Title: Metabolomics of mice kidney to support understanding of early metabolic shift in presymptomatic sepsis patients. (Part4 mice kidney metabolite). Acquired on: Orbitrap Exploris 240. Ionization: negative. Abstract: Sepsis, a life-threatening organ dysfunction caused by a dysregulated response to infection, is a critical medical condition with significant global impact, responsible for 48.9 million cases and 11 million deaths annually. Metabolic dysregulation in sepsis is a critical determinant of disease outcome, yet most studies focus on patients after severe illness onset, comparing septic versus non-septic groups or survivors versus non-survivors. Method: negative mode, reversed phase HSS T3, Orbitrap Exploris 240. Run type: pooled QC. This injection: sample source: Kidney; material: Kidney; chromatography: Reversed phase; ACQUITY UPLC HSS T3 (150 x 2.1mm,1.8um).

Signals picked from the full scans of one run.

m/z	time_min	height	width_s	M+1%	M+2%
198.918	1.08	4.4e5	3	-	-
232.902	1.08	3.9e5	3	-	-
284.916	1.08	2.7e5	3	-	-
194.946	1.08	2.2e5	3	-	-
344.854	1.08	1.9e5	2	-	-
146.946	1.08	1.5e5	3	-	-
98.974	1.08	1.4e5	3	-	-
98.907	1.08	6.6e4	5	-	-
232.130	1.08	6.3e4	3	-	-
176.936	1.10	2.8e5	4	-	-
336.887	1.10	7.9e4	3	-	-
260.998	1.11	4.5e5	3	-	-
118.931	1.11	4.4e5	3	-	-
156.925	1.11	3.8e5	3	-	-
132.946	1.11	3.3e5	3	-	-
258.038	1.11	1.7e5	5	-	-
203.799	1.12	3.8e5	3	-	-
120.012	1.12	3.7e5	3	-	-
172.023	1.12	2.0e5	3	-	-
216.135	1.12	1.8e5	5	-	-
136.910	1.12	7.2e4	4	-	-
179.842	1.12	6.6e4	3	-	-
183.963	1.13	5.0e5	3	-	-
191.995	1.13	4.8e5	3	-	-
243.966	1.13	4.2e5	3	-	-
209.834	1.13	3.3e5	3	-	-
125.873	1.13	3.1e5	3	-	-
307.151	1.13	2.8e5	4	-	-
279.027	1.13	2.3e5	2	-	-
221.984	1.13	2.1e5	3	-	-
115.004	1.13	1.8e5	5	-	-
273.000	1.13	1.5e5	2	-	-
125.005	1.13	1.2e5	3	-	-
201.071	1.13	1.2e5	12	-	-
165.844	1.13	8.9e4	4	-	-
203.087	1.13	8.7e4	11	-	-
175.025	1.14	4.6e5	3	-	-
191.067	1.14	4.2e5	3	-	-
136.863	1.14	3.7e5	7	-	-
88.040	1.14	3.7e5	5	-	-
257.982	1.14	3.6e5	3	-	-
72.993	1.14	2.8e5	3	-	-
79.958	1.14	2.0e5	3	-	-
157.014	1.14	2.0e5	4	-	-
251.018	1.14	1.4e5	2	-	-
113.036	1.14	1.4e5	3	-	-
296.021	1.14	1.1e5	3	-	-
269.938	1.14	1.1e5	3	-	-
133.014	1.15	3.3e5	7	-	-
101.024	1.15	3.3e5	4	-	-
178.815	1.15	2.7e5	3	-	-
147.030	1.15	1.7e5	4	-	-
215.869	1.15	1.4e5	5	-	-
255.822	1.15	1.4e5	3	-	-
176.817	1.15	1.3e5	3	-	-
85.030	1.15	1.2e5	5	-	-
257.819	1.15	1.2e5	3	-	-
180.813	1.15	1.1e5	3	-	-
168.043	1.15	1.1e5	2	-	-
228.064	1.15	9.5e4	3	-	-
138.860	1.15	8.6e4	5	-	-
217.865	1.15	7.2e4	5	-	-
186.934	1.16	4.6e5	7	-	-
189.940	1.16	4.2e5	7	-	-
229.012	1.16	3.7e5	3	-	-
214.049	1.16	2.2e5	3	-	-
87.009	1.16	1.8e5	6	-	-
168.981	1.16	1.8e5	3	-	-
218.078	1.16	1.8e5	3	-	-
205.035	1.16	1.8e5	8	-	-
177.913	1.16	1.6e5	5	-	-
241.094	1.16	1.3e5	4	-	-
251.913	1.16	1.3e5	3	-	-
144.952	1.16	1.1e5	3	-	-
310.941	1.16	1.0e5	3	-	-
259.013	1.16	8.9e4	5	-	-
209.030	1.16	8.0e4	6	-	-
203.937	1.16	7.2e4	7	-	-
233.930	1.17	4.8e5	7	7	-
141.936	1.17	4.6e5	5	-	-
129.936	1.17	3.3e5	5	-	-
142.944	1.17	2.8e5	5	-	-
389.094	1.17	2.4e5	2	-	-
196.029	1.17	1.8e5	3	-	-
161.057	1.17	1.5e5	3	-	-
221.903	1.17	1.5e5	5	-	-
161.009	1.17	1.4e5	3	-	-
158.931	1.17	1.2e5	5	-	-
85.947	1.17	1.1e5	6	-	-
217.120	1.17	1.1e5	3	-	-
246.146	1.17	7.3e4	3	-	-
241.002	1.17	7.0e4	3	-	-
222.992	1.17	6.5e4	3	-	-
391.109	1.18	4.7e5	2	-	-
289.974	1.18	2.3e5	3	-	-
274.141	1.18	2.0e5	5	-	-
201.052	1.18	1.9e5	3	-	-
127.051	1.18	1.1e5	3	-	-
236.078	1.18	1.1e5	3	-	-
258.979	1.19	3.9e5	2	-	-
225.099	1.19	2.3e5	2	-	-
129.019	1.19	2.1e5	8	-	-
307.115	1.19	1.8e5	3	-	-
159.030	1.19	1.4e5	3	-	-
299.919	1.19	9.3e4	3	-	-
217.976	1.19	8.7e4	3	-	-
202.084	1.20	2.9e5	3	-	-
156.078	1.20	1.9e5	3	-	-
253.057	1.20	1.8e5	4	-	-
91.004	1.20	1.2e5	4	-	-
273.029	1.20	6.5e4	3	-	-
189.052	1.21	4.1e5	3	-	-
302.101	1.21	3.1e5	3	-	-
399.095	1.21	2.7e5	2	-	-
293.049	1.21	1.9e5	3	-	-
242.080	1.21	1.6e5	3	-	-
235.942	1.21	1.3e5	5	-	-
171.041	1.21	1.2e5	3	-	-
397.079	1.21	1.0e5	3	-	-
168.028	1.21	1.0e5	3	-	-
183.971	1.21	7.0e4	3	-	-
382.104	1.23	5.1e5	3	-	-
381.085	1.23	4.7e5	3	-	-
245.971	1.23	3.3e5	3	-	-
300.040	1.23	2.8e5	3	-	-
347.018	1.23	2.8e5	3	-	-
119.035	1.23	2.5e5	5	-	-
286.974	1.23	2.3e5	4	-	-
315.081	1.23	2.2e5	3	-	-
161.046	1.23	2.1e5	7	-	-
352.093	1.23	2.0e5	3	-	-
71.014	1.23	1.9e5	5	-	-
295.065	1.23	1.8e5	4	-	-
152.996	1.23	1.8e5	3	-	-
380.088	1.23	1.5e5	3	-	-
246.073	1.23	1.4e5	3	-	-
346.010	1.23	1.3e5	3	-	-
331.055	1.23	1.1e5	3	-	-
147.043	1.23	1.0e5	3	-	-
138.971	1.23	1.0e5	3	-	-
253.979	1.23	6.4e4	3	-	-
354.109	1.24	4.3e5	3	-	-
368.124	1.24	3.8e5	3	-	-
322.083	1.24	1.8e5	3	-	-
75.009	1.24	1.7e5	6	-	-
229.047	1.24	1.7e5	3	-	-
253.050	1.24	1.6e5	3	-	-
207.068	1.24	1.1e5	3	-	-
259.105	1.24	8.9e4	5	-	-
232.094	1.25	4.3e5	4	-	-
187.038	1.25	3.3e5	2	-	-
275.054	1.25	2.5e5	3	-	-
387.118	1.25	2.2e5	5	14	-
118.993	1.25	1.6e5	7	-	-
239.077	1.25	1.2e5	3	-	-
427.126	1.25	1.1e5	3	-	-
260.137	1.25	9.5e4	3	-	-
339.110	1.26	4.9e5	3	-	-
300.130	1.26	2.8e5	3	-	-
384.076	1.26	2.7e5	2	-	-
333.178	1.26	1.4e5	3	-	-
140.984	1.26	1.3e5	2	-	-
396.199	1.26	1.0e5	2	-	-
338.114	1.26	9.3e4	2	-	-
247.057	1.26	9.2e4	3	-	-
95.935	1.26	9.0e4	2	-	-
328.125	1.26	6.7e4	3	-	-
298.115	1.27	2.0e5	3	-	-
227.077	1.27	1.5e5	3	-	-
143.035	1.27	1.0e5	6	-	-
279.005	1.27	8.6e4	3	-	-
321.131	1.27	8.1e4	3	-	-
339.026	1.27	7.0e4	3	-	-
96.970	1.28	3.8e5	11	-	-
102.949	1.28	2.7e5	10	-	-
308.099	1.28	2.6e5	3	-	-
162.077	1.28	9.7e4	3	-	-
256.050	1.29	3.2e5	5	8	-
71.014	1.29	3.2e5	4	-	-
164.039	1.29	3.0e5	3	-	-
116.035	1.29	1.2e5	3	-	-
203.068	1.30	4.5e5	5	-	-
142.999	1.30	3.1e5	3	-	-
209.067	1.30	2.3e5	5	-	-
87.009	1.30	2.3e5	3	-	-
239.115	1.30	2.2e5	3	-	-
161.057	1.30	1.4e5	2	-	-
115.004	1.30	1.2e5	3	-	-
236.078	1.30	9.5e4	2	-	-
174.088	1.30	9.3e4	3	-	-
245.043	1.31	4.0e5	2	-	-
244.141	1.31	3.4e5	3	-	-
216.994	1.31	2.8e5	3	-	-
220.083	1.31	2.0e5	5	-	-
74.025	1.31	2.0e5	3	-	-
159.869	1.31	1.8e5	3	-	-
247.041	1.31	1.5e5	2	-	-
99.009	1.31	1.3e5	3	-	-
116.047	1.31	1.0e5	3	-	-
266.088	1.31	9.5e4	5	-	-
